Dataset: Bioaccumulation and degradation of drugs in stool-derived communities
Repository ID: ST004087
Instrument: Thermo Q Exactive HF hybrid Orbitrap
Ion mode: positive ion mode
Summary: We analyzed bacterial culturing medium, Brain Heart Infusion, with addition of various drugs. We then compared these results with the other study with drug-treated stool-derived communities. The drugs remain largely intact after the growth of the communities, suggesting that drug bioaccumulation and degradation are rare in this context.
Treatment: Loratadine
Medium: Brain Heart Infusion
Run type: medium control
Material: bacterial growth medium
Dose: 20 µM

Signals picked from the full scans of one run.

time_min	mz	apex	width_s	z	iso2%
2.28	84.0812	3.0e6	2	-	-
2.28	84.9117	1.5e6	2	-	-
2.28	199.0715	9.5e5	3	-	-
2.28	601.3346	9.4e5	2	-	-
2.28	268.2021	7.8e5	1	-	-
2.28	201.1235	7.0e5	2	-	-
2.28	477.2702	4.4e5	2	-	-
2.28	375.2030	4.0e5	2	-	-
2.28	499.1989	3.6e6	3	-	-
2.28	145.1084	2.1e6	2	-	-
2.28	591.2901	1.8e6	5	-	-
2.28	477.2381	1.4e6	2	-	-
2.28	269.1262	1.3e6	2	-	-
2.28	515.1939	1.1e6	2	-	-
2.28	114.8930	1.0e6	3	-	-
2.28	96.3098	1.0e6	1	-	-
2.28	96.3117	8.5e5	1	-	-
2.28	297.1326	8.1e5	2	-	-
2.28	105.7987	6.6e5	2	-	-
2.28	359.2287	6.1e5	2	-	-
2.28	417.2164	5.0e5	4	-	-
2.29	210.1286	4.0e6	2	-	-
2.29	146.0601	3.2e6	2	-	-
2.29	91.0546	2.9e6	2	-	-
2.29	159.0918	2.5e6	2	-	-
2.29	206.0946	1.9e6	2	-	-
2.29	553.3346	1.9e6	6	1	-
2.29	166.6872	1.7e6	2	-	-
2.29	132.0809	1.6e6	2	-	-
2.29	121.0780	1.4e6	2	-	-
2.29	215.1391	1.3e6	2	-	-
2.29	93.0703	1.1e6	2	-	-
2.29	207.1129	1.1e6	2	-	-
2.29	170.0600	1.1e6	2	-	-
2.29	354.9417	1.0e6	2	-	-
2.29	77.0394	1.0e6	2	-	-
2.29	192.0959	8.7e5	2	-	-
2.29	119.0732	6.9e5	2	-	-
2.29	144.0809	2.9e6	2	-	-
2.29	484.0443	2.5e6	2	-	-
2.29	664.1911	1.9e6	2	-	-
2.29	190.0861	1.6e6	2	-	-
2.29	165.4886	1.5e6	2	-	-
2.29	353.1373	1.4e6	2	-	-
2.29	315.1818	1.4e6	2	-	-
2.29	148.0758	7.9e5	2	-	-
2.29	104.0627	7.9e5	2	-	-
2.29	240.1452	6.5e5	2	-	-
2.29	272.1606	6.1e5	3	-	-
2.29	213.1598	5.2e5	4	-	-
2.30	457.1963	3.6e6	2	-	-
2.30	282.0488	3.1e6	3	-	-
2.30	130.0652	2.8e6	3	-	-
2.30	252.0457	1.7e6	4	-	-
2.30	244.0929	1.7e6	3	-	-
2.30	315.9307	1.3e6	2	-	-
2.30	146.1652	1.3e6	6	-	-
2.30	545.1175	1.3e6	2	-	-
2.30	112.0508	1.2e6	3	-	-
2.30	201.0889	9.8e5	4	-	-
2.30	60.4989	6.6e5	2	-	-
2.30	211.1443	4.9e5	3	-	-
2.31	409.9208	3.7e6	2	-	-
2.31	206.8859	3.7e6	2	-	-
2.31	112.8960	2.9e6	3	-	-
2.31	433.2446	2.2e6	3	1	-
2.31	124.9227	2.1e6	2	-	-
2.31	399.2602	1.8e6	7	-	-
2.31	404.1349	1.7e6	3	-	-
2.31	331.1168	1.5e6	2	-	-
2.31	471.2007	1.3e6	4	-	-
2.31	437.2161	1.3e6	4	-	-
2.31	79.9902	1.0e6	4	-	-
2.31	602.3656	7.0e5	2	-	-
2.31	411.9190	6.3e5	2	-	-
2.31	411.0485	2.0e6	2	-	-
2.31	302.1498	1.3e6	4	-	-
2.31	292.8452	1.2e6	2	-	-
2.31	728.4074	6.9e5	3	-	-
2.32	375.9365	4.3e6	2	-	-
2.32	114.0915	1.5e6	5	-	-
2.32	377.9345	1.4e6	2	-	-
2.32	465.1748	1.0e6	3	-	-
2.32	313.1436	5.8e5	4	-	-
2.33	173.1286	2.8e6	2	-	-
2.33	427.2190	1.8e6	3	-	-
2.33	461.0259	1.5e6	2	-	-
2.33	87.0939	1.5e6	2	-	-
2.33	293.9730	1.3e6	2	-	-
2.33	301.0950	1.3e6	5	-	-
2.33	280.8186	7.1e5	2	-	-
2.33	281.9461	6.7e5	2	-	-
2.33	463.2554	6.0e5	4	-	-
2.33	122.0714	4.2e5	2	-	-
2.33	85.8730	4.0e5	4	-	-
2.33	265.1119	3.1e6	3	-	-
2.33	132.5284	2.3e6	2	-	-
2.33	131.6775	2.2e6	2	-	-
2.33	524.3081	1.6e6	3	1	-
2.33	195.1605	1.5e6	2	-	-
2.33	345.1844	1.1e6	2	-	-
2.33	558.3129	6.7e5	2	-	-
2.34	209.1285	3.1e6	2	-	-
2.34	242.1613	1.9e6	2	-	-
2.34	305.0664	1.7e6	2	-	-
2.34	431.2322	1.3e6	2	-	-
2.34	469.1882	9.1e5	3	-	-
2.35	300.0416	1.6e6	2	-	-
2.35	391.2077	8.1e5	2	-	-
2.35	656.2146	6.6e5	2	-	-
2.35	548.3071	6.0e5	2	-	-
2.35	586.2641	5.7e5	2	-	-
2.35	141.0005	5.3e5	3	-	-
2.36	203.2232	3.7e6	3	-	-
2.36	330.1661	3.7e6	5	1	-
2.36	295.1653	2.3e6	3	-	-
2.36	196.0969	1.9e6	2	-	-
2.36	618.2590	1.6e6	2	-	-
2.36	550.7926	1.5e6	3	-	-
2.36	360.1920	1.4e6	3	-	-
2.36	230.1520	1.2e6	2	-	-
2.36	359.2292	7.3e5	3	-	-
2.36	366.2024	6.7e5	3	-	-
2.36	334.1791	6.0e5	2	-	-
2.36	569.7703	5.8e5	2	-	-
2.36	711.3607	1.2e6	2	2	-
2.36	384.1895	7.9e5	2	-	-
2.36	562.2902	7.8e5	2	-	-
2.36	600.2475	7.2e5	2	-	-
2.36	70.0661	7.1e5	2	-	-
2.36	150.0583	6.8e5	3	-	-
2.36	286.1398	6.0e5	3	-	-
2.36	213.1235	5.3e5	2	-	-
2.37	144.1019	3.4e6	2	-	-
2.37	182.0812	3.3e6	2	-	-
2.37	326.1477	3.1e6	3	-	-
2.37	368.1220	1.8e6	3	-	-
2.37	233.0436	1.6e6	2	-	-
2.37	160.0969	1.5e6	2	-	-
2.37	588.3503	1.5e6	3	-	-
2.37	239.1137	1.1e6	2	-	-
2.37	631.3453	1.1e6	2	-	-
2.37	370.1737	1.1e6	3	-	-
2.37	669.3017	7.8e5	2	-	-
2.37	196.1809	7.6e5	2	-	-
2.37	626.3084	6.1e5	3	-	-
2.37	114.0664	5.6e5	2	-	-
2.38	838.4453	3.4e6	2	1	-
2.38	360.1321	3.1e6	2	-	-
2.38	212.1394	1.9e6	2	-	-
2.38	356.1586	1.6e6	2	-	-
2.38	358.1197	1.5e6	2	-	-
2.38	270.1562	1.5e6	2	-	-
2.38	479.2981	1.1e6	2	-	-
2.38	227.1521	9.9e5	3	-	-
2.38	689.4348	8.8e5	2	-	-
2.38	260.0531	8.4e5	1	-	-
2.38	379.2076	8.2e5	2	-	-
2.38	258.1239	8.1e5	2	-	-
2.38	403.2548	7.1e5	3	-	-
2.38	313.1276	4.2e6	2	-	-
2.38	132.1115	3.1e6	2	-	-
2.38	346.2341	2.6e6	3	-	-
2.38	318.2021	1.8e6	4	-	-
2.38	547.2975	1.6e6	3	-	-
2.38	200.1646	6.1e5	2	-	-
2.39	329.1821	4.1e6	2	-	-
2.39	320.1639	4.0e6	2	-	-
2.39	275.1715	3.6e6	1	-	-
2.39	158.0403	3.2e6	3	-	-
2.39	553.2983	3.1e6	2	-	-
2.39	326.2076	2.9e6	4	-	-
2.39	117.7254	2.5e6	3	-	-
2.39	461.2607	1.9e6	3	-	-
2.39	617.3298	1.6e6	2	-	-
2.39	236.1623	2.0e6	1	-	-
2.39	140.0682	2.0e6	3	-	-
2.39	821.4395	2.0e6	2	-	-
2.39	130.0865	1.3e6	5	-	-
2.40	443.2866	2.9e6	3	-	-
2.40	257.1475	2.7e6	3	-	-
2.40	281.1499	2.4e6	2	-	-
2.41	462.3039	3.8e6	1	-	-
2.41	118.4495	2.9e6	3	-	-
2.41	693.4292	4.4e6	3	1	-
2.41	70.0656	2.2e6	4	-	-
2.41	405.2709	1.9e6	2	-	-
2.42	62.0606	3.4e6	2	-	-
2.42	326.1476	3.1e6	3	-	-
2.42	292.1656	3.1e6	2	-	-
2.42	614.3059	2.0e6	4	-	-
2.42	417.2709	1.3e6	2	-	-
2.43	635.3395	4.1e6	4	1	-
2.43	600.2464	2.9e6	2	-	-
2.43	673.2957	1.8e6	4	-	-
2.43	300.1919	1.8e6	2	-	-
2.43	64.0381	1.0e6	2	-	-
2.43	399.2603	9.6e5	2	-	-
2.43	255.1106	8.0e5	1	-	-
2.43	231.1704	6.8e5	5	-	-
2.43	408.2246	6.8e5	2	-	-
2.43	64.0391	6.6e5	2	-	-
2.43	208.1810	3.6e6	2	-	-
2.43	805.3920	2.7e6	2	1	-
2.43	224.1394	2.2e6	2	-	-
2.43	518.2648	1.8e6	2	-	-
2.43	510.3287	1.7e6	2	-	-
2.43	243.1088	1.4e6	4	-	-
2.43	610.3556	1.3e6	2	-	-
2.43	389.2394	1.1e6	2	-	-
2.43	366.2025	9.9e5	2	-	-
2.43	380.1931	9.3e5	2	-	-
2.43	159.0765	6.0e5	2	-	-
2.43	423.2007	5.5e5	3	-	-
2.44	102.0553	4.4e6	2	-	-
2.44	151.0579	3.4e6	2	-	-
2.44	276.1344	2.8e6	2	-	-
2.44	747.3382	2.6e6	2	1	-
2.44	116.0708	2.2e6	2	-	-
2.44	417.2135	2.2e6	3	-	-
2.44	146.0812	1.6e6	2	-	-
2.44	254.1612	1.5e6	2	-	-
2.44	450.2446	1.4e6	2	-	-
2.44	145.0973	1.3e6	2	-	-
2.44	320.1619	1.3e6	2	-	-
2.44	61.0113	1.3e6	2	-	-
2.44	814.4563	1.3e6	2	-	-
2.44	554.3327	1.3e6	2	-	-
2.44	106.0489	1.1e6	2	-	-
2.44	470.2974	9.6e5	4	1	-
2.44	151.0553	8.3e5	2	-	-
2.44	238.1553	8.2e5	1	-	-
2.44	442.2663	6.7e5	2	-	-
2.44	736.4292	5.8e5	3	2	-
2.44	125.0711	4.4e5	2	-	-
2.45	221.0920	2.1e6	2	-	-
2.45	242.1136	2.0e6	3	-	-
2.45	553.3345	2.0e6	3	-	-
2.45	796.3644	1.7e6	3	-	-
2.45	141.0819	1.6e6	2	-	-
2.45	306.1471	1.5e6	2	-	-
2.45	87.0267	1.5e6	2	-	-
2.45	157.1022	9.9e5	2	-	-
2.45	241.1546	9.2e5	2	-	-
2.45	401.2875	8.7e5	2	-	-
2.45	357.1772	8.2e5	4	-	-
2.45	473.2976	6.9e5	2	-	-
2.45	364.1886	6.8e5	2	-	-
2.45	166.0533	6.3e5	2	-	-
2.45	382.2450	6.3e5	2	-	-
2.45	657.2464	6.2e5	1	-	-
2.45	112.1033	6.1e5	2	-	-
2.45	368.2296	6.1e5	3	-	-
2.45	134.0313	5.9e5	2	-	-
2.45	200.1645	5.6e5	4	-	-
2.45	435.2248	3.7e5	2	-	-
2.45	132.0742	3.1e5	3	-	-
2.45	475.2557	3.0e5	3	-	-
2.45	195.1606	3.2e6	2	-	-
2.45	126.1027	1.1e6	2	-	-
2.45	429.2710	1.0e6	3	-	-
2.45	415.2553	7.7e5	4	-	-
2.45	314.2074	7.3e5	3	-	-
2.45	217.1183	6.2e5	3	-	-
2.45	148.0427	5.9e5	3	-	-
2.45	130.0500	5.2e5	3	-	-
2.45	370.1741	5.1e5	3	-	-
2.45	272.1970	4.8e5	2	-	-
2.45	149.0234	4.7e5	3	-	-
2.45	444.2820	4.4e5	2	-	-
2.45	329.1281	3.6e5	2	-	-
2.45	675.4190	3.3e5	2	-	-
2.46	72.4882	2.3e6	2	-	-
2.46	74.0969	1.7e6	9	-	-
2.46	157.0973	1.5e6	3	-	-
2.46	155.0815	1.0e6	3	-	-
2.46	163.0979	9.9e5	2	-	-
2.46	359.2290	6.7e5	4	-	-
2.46	201.1235	6.7e5	3	-	-
2.46	72.5997	6.1e5	2	-	-
2.46	84.2664	4.5e5	3	-	-
2.46	456.2819	4.3e5	3	-	-
2.46	72.6010	3.8e5	2	-	-
2.46	304.1503	3.6e5	3	-	-
2.46	88.0761	3.4e5	5	-	-
2.47	378.2025	3.3e6	3	1	-
2.47	330.2027	1.8e6	3	1	-
2.47	270.1562	1.5e6	4	-	-
2.47	274.1762	1.4e6	3	-	-
2.47	72.4895	1.2e6	2	-	-
2.47	449.2398	1.2e6	3	-	-
2.47	357.2134	1.2e6	3	-	-
2.47	652.9048	1.1e6	2	-	-
2.47	84.0812	1.0e6	7	-	-
2.47	698.4083	7.8e5	3	1	-
2.47	326.7053	7.6e5	2	-	-
2.47	163.1022	6.8e5	2	-	-
2.47	391.2080	4.5e5	3	-	-
2.47	263.1715	4.4e5	2	-	-
2.47	198.1238	4.4e5	3	-	-
2.47	350.1729	4.2e5	3	-	-
2.47	288.6790	4.0e5	2	-	-
2.47	244.1294	3.9e5	2	-	-
2.47	440.2507	3.6e5	2	-	-
2.47	316.1505	3.5e5	4	-	-
2.48	286.1762	3.1e6	3	1	-
2.48	86.0605	1.8e6	3	-	-
2.48	472.2769	1.6e6	3	-	-
2.48	546.2926	1.4e6	3	1	-
2.48	289.1395	1.1e6	2	-	-
2.48	103.0869	9.6e5	2	-	-
2.48	158.0813	6.9e5	3	-	-
2.48	254.1137	5.8e5	2	-	-
2.48	447.2273	5.2e5	4	-	-
2.48	182.9853	4.9e5	3	-	-
2.48	176.0918	4.3e5	2	-	-
2.48	377.1919	3.7e5	4	-	-
2.48	540.3091	3.6e5	2	-	-
2.48	229.1184	3.3e5	3	-	-
2.48	397.2452	3.2e5	3	-	-
2.48	118.5973	3.0e5	3	-	-
2.48	411.2604	3.4e6	4	1	-
2.48	130.0864	2.4e6	2	-	-
2.48	181.0972	2.4e6	3	-	-
2.48	245.1245	1.5e6	3	1	-
2.48	245.1498	1.4e6	3	-	-
2.48	187.1078	1.3e6	3	-	-
2.48	262.1188	1.3e6	2	-	-
2.48	367.1501	1.2e6	2	-	-
2.48	373.2445	1.1e6	4	-	-
2.48	780.3911	1.1e6	3	1	-
2.48	141.0659	9.6e5	3	-	-
2.48	365.1920	7.5e5	4	-	-
2.48	218.1025	7.5e5	3	-	-
2.48	620.2726	6.0e5	2	1	-
2.48	446.2612	4.3e5	3	-	-
2.48	226.0825	4.0e5	5	-	-
2.48	226.1188	3.8e5	2	-	-
2.48	385.2081	3.7e5	3	-	-
2.48	484.2405	3.7e5	2	-	-
2.48	312.1919	3.5e5	3	-	-
2.48	74.9307	3.1e5	2	-	-
2.49	659.3402	3.2e6	3	1	11
2.49	686.3989	3.0e6	2	1	9
2.49	245.1609	2.3e6	2	-	-
2.49	696.3670	2.2e6	2	-	-
2.49	681.3224	1.5e6	4	1	-
2.49	328.1393	1.5e6	3	-	-
2.49	183.1129	1.0e6	2	-	-
2.49	89.0714	9.8e5	2	-	-
2.49	122.0636	9.3e5	2	-	-
2.49	224.1759	8.6e5	2	-	-
2.49	310.1739	7.2e5	2	-	-
2.49	156.0768	6.8e5	2	-	-
2.49	105.0372	6.7e5	2	-	-
2.49	354.2002	6.2e5	4	-	-
2.49	568.2745	5.4e5	2	-	-
2.49	720.3909	2.9e5	2	-	-
2.49	216.1365	2.9e5	4	-	-
2.50	225.1213	3.3e6	2	1	-
2.50	551.2998	1.9e6	2	2	-
2.50	243.1341	1.7e6	3	1	-
2.50	573.2819	1.4e6	2	2	-
2.50	222.1213	1.0e6	2	-	-
2.50	181.0584	8.5e5	1	-	-
2.50	134.1127	7.0e5	2	-	-
2.50	562.7926	5.9e5	2	-	-
2.50	588.3031	3.7e5	2	-	-
2.50	524.3084	3.3e5	6	-	-
2.50	525.2672	1.5e6	3	1	-
2.50	247.1031	1.5e6	4	1	-
2.50	124.0871	1.3e6	6	1	-
2.50	730.3628	1.2e6	2	-	-
2.50	607.2756	1.2e6	3	2	-
2.50	315.0904	9.4e5	4	-	-
2.50	259.1031	7.5e5	2	-	-
2.50	245.0898	6.8e5	3	-	-
2.50	641.2699	6.2e5	3	-	-
2.50	383.0779	5.4e5	3	-	-
2.50	798.3509	5.0e5	2	-	-
2.50	703.3042	4.7e5	3	1	-
2.50	709.2565	3.7e5	2	-	-
2.50	403.0469	3.1e5	2	-	-
2.51	547.2491	1.2e6	3	1	-
2.51	350.1214	8.0e5	3	-	-
2.51	770.8508	6.4e5	3	-	-
2.51	201.0871	5.9e5	3	-	-
2.51	838.8387	5.8e5	3	-	-
2.51	267.0718	5.6e5	2	-	-
2.51	165.0135	4.9e5	5	-	-
2.51	569.2309	4.3e5	2	-	-
2.51	335.0591	4.2e5	2	-	-
2.51	675.2629	4.1e5	2	2	-
2.51	327.0905	3.6e5	3	-	-
2.51	372.1033	3.1e5	2	-	-
2.52	362.0201	2.9e6	2	1	-
2.52	245.0510	2.6e6	2	-	-
2.52	185.1149	2.1e6	4	-	-
2.52	294.0326	2.0e6	2	-	-
2.52	313.0384	1.8e6	2	-	-
